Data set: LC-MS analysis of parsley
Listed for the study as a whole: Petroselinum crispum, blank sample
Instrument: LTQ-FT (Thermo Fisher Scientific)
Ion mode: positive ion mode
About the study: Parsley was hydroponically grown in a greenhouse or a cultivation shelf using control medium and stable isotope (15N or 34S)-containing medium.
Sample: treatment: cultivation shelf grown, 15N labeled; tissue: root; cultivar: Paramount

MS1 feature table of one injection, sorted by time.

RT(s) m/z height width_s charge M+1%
3075 346.6366 1.5e4 10 - -
3075 673.2520 1.4e4 15 1 23
3078 715.2945 2.7e4 27 - -
3078 521.0898 2.4e4 22 1 14
3078 438.1488 1.4e4 20 2 34
3080 519.1665 3.7e4 13 1 23
3083 935.3224 3.6e4 13 1 31
3083 655.2049 1.7e4 15 1 21
3085 583.2665 7.8e4 15 1 20
3093 521.1646 3.5e4 15 1 17
3093 464.1751 2.8e4 17 2 31
3093 537.1390 2.4e4 15 1 14
3093 751.2112 1.4e4 15 1 32
3095 671.3043 1.5e4 12 1 21
3100 779.2059 4.1e4 17 1 21
3100 556.1805 2.3e4 72 - -
3100 599.0723 2.0e4 20 1 17
3100 438.6583 1.9e4 22 - -
3103 324.2078 1.9e4 70 - -
3103 351.1607 1.4e4 12 2 27
3105 598.2725 7.5e4 14 1 11
3105 425.0935 7.5e4 14 1 11
3105 877.3081 2.3e4 24 1 32
3105 407.0831 2.2e4 14 1 12
3105 687.2305 1.8e4 14 1 24
3112 431.6686 3.6e4 13 - -
3112 454.6715 2.5e4 13 - -
3112 730.2851 1.4e4 11 2 52
3117 878.3268 2.2e4 11 - -
3119 448.1618 9.2e4 20 2 31
3119 440.1539 6.0e4 18 2 44
3119 439.1674 2.6e4 16 - -
3119 565.2879 1.8e4 13 1 22
3119 328.1244 1.4e4 25 2 22
3119 375.1444 1.3e4 11 - -
3121 447.6637 1.6e4 16 - -
3123 359.1581 8.0e4 12 2 24
3123 665.1737 3.3e4 14 1 19
3126 715.2943 1.5e4 16 1 32
3128 855.2047 4.2e4 14 1 25
